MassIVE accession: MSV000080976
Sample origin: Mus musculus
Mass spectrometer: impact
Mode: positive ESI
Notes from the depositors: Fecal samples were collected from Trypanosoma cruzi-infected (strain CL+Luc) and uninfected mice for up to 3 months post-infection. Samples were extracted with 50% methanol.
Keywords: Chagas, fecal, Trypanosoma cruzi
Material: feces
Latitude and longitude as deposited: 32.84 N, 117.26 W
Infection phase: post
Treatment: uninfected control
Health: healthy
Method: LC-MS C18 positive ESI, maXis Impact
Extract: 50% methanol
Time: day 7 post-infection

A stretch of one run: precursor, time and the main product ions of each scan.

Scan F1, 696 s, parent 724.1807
**moderate (10-30%)** 87.0500; 117.0962; 175.1375; 186.1286; 233.1792; 313.2001; 380.2490; 389.2520; 409.2694; 409.7708; 447.2947; 467.3112; 496.3317; 505.3388; 525.3526; 554.3751; 563.3809; 621.4180; 679.4595; 706.8207; 722.1652
**major (above 30% of base peak)** 438.2901; 706.1496; 706.4874; 720.8256; 721.1606; 721.4960; 721.8306

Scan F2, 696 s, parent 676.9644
**major (above 30% of base peak)** 117.0959; 133.0915; 175.1380; 374.2339; 380.2510; 389.2451; 409.2609; 417.2639; 438.2921; 439.2863; 446.2792; 447.2889; 460.2996; 467.3098; 467.8158; 468.2972; 475.3071; 525.3466; 555.3689; 583.3973; 606.4015; 621.4126; 673.9444; 674.4551; 674.6996; 675.4507

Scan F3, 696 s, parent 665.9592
**moderate (10-30%)** 117.0957; 158.9679; 226.9561; 388.2490; 409.2718; 417.2656; 438.2875; 446.2912; 447.2906; 467.3057; 475.3111; 496.3283; 505.3374; 525.3526; 525.8539; 554.3713; 554.8705; 562.3691; 583.3928; 591.3954; 612.4142; 621.4140; 663.4413; 663.6951; 663.9420; 664.4268
**major (above 30% of base peak)** 665.9551

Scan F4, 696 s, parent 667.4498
**minor (below 10%)** 99.0868; 117.0958; 133.0908; 380.2502; 388.2448; 389.2504; 417.2627; 439.2889; 446.2911; 467.3114; 468.2991; 482.3152; 490.8213; 496.3365; 497.3264; 504.3297; 525.3533; 525.8522; 533.3465; 554.3734; 569.3802; 583.3971; 583.8942; 591.3945; 663.9382
**moderate (10-30%)** 226.9557; 438.2872
**major (above 30% of base peak)** 667.4483

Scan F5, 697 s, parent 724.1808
**major (above 30% of base peak)** 87.0502; 117.0961; 157.1272; 175.1375; 186.1288; 380.2489; 389.2535; 409.2691; 438.2894; 438.7909; 447.2943; 467.3118; 467.8122; 496.3302; 496.8341; 505.3335; 525.3552; 554.3738; 563.3770; 583.3939; 621.4197; 679.4598; 706.1534; 706.4894; 720.8286; 721.1612; 721.4932; 721.8289

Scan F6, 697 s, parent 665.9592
**moderate (10-30%)** 117.0968; 133.0906; 157.1267; 158.9692; 175.1352; 388.2467; 389.2530; 409.2699; 410.2622; 424.2775; 438.2892; 447.2874; 467.3152; 496.3323; 504.3316; 525.3519; 525.8516; 548.3518; 562.3692; 583.3939; 583.9003; 620.4128; 621.4051; 663.4427; 663.6912; 663.9402
**major (above 30% of base peak)** 226.9549; 665.9561

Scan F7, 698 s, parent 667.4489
**minor (below 10%)** 359.2216; 380.2491; 389.2499; 409.2683; 417.2663; 417.7667; 424.2726; 438.2879; 439.2805; 446.2858; 447.2885; 467.3085; 467.8109; 475.3026; 482.3184; 496.3326; 512.3292; 525.3505; 526.3387; 540.3576; 554.3743; 554.8784; 563.3676; 584.3812; 591.3907
**moderate (10-30%)** 158.9692; 226.9543
**major (above 30% of base peak)** 667.4473

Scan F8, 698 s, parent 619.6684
**minor (below 10%)** 117.0955; 158.9671; 218.9229; 226.9547; 273.1952; 319.1760; 345.2064; 373.2408; 409.2705; 431.2771; 438.2853; 438.7878; 461.2903; 467.3086; 496.3287; 525.3546; 533.3435; 554.3795; 573.3635; 583.3959
**moderate (10-30%)** 617.4114; 617.9103
**major (above 30% of base peak)** 619.6666

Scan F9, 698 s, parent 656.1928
**minor (below 10%)** 117.0969; 157.1279; 216.9268; 226.9546; 366.2350; 381.2436; 402.2643; 409.2691; 417.2689; 424.2759; 447.2954; 453.2935; 467.3163; 468.3040; 475.3054; 482.3177; 490.3118; 497.3232; 505.3327; 540.3638; 554.8783; 569.3818; 627.4198; 652.6787; 652.9385; 653.1860; 653.4378
**major (above 30% of base peak)** 656.1916

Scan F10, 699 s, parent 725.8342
**minor (below 10%)** 117.0961; 175.1378; 186.1287; 313.2026; 351.2264; 371.2427; 380.2508; 389.2534; 409.2707; 438.2914; 438.7932; 447.2950; 467.3092; 467.8130; 496.3333; 496.8364; 505.3367; 525.3548; 525.8574; 554.3736; 563.3773; 583.3948; 621.4177; 679.4617; 680.4639; 706.1539; 706.4904
**major (above 30% of base peak)** 725.8342

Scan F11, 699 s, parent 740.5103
**minor (below 10%)** 117.0967; 175.1385; 375.2387; 380.2489; 389.2541; 402.2616; 409.2708; 431.2850; 433.2781; 438.2905; 447.2937; 460.3037; 460.8031; 467.3115; 489.3240; 496.3304; 505.3364; 518.3465; 525.3522; 549.3651; 563.3795; 576.3849; 607.4045; 665.4481; 679.4628; 723.4856; 737.5022
**major (above 30% of base peak)** 740.5103

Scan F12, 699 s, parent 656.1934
**minor (below 10%)** 117.0955; 157.1262; 361.2204; 395.2548; 409.2676; 410.2595; 417.2720; 424.2718; 432.2744; 439.2807; 446.2883; 453.2935; 468.3066; 475.3123; 482.3184; 490.3217; 496.3330; 511.3387; 526.3403; 533.3516; 540.3589; 555.3711; 562.3763; 569.3802; 598.4025; 652.6892; 652.9255
**major (above 30% of base peak)** 656.1896
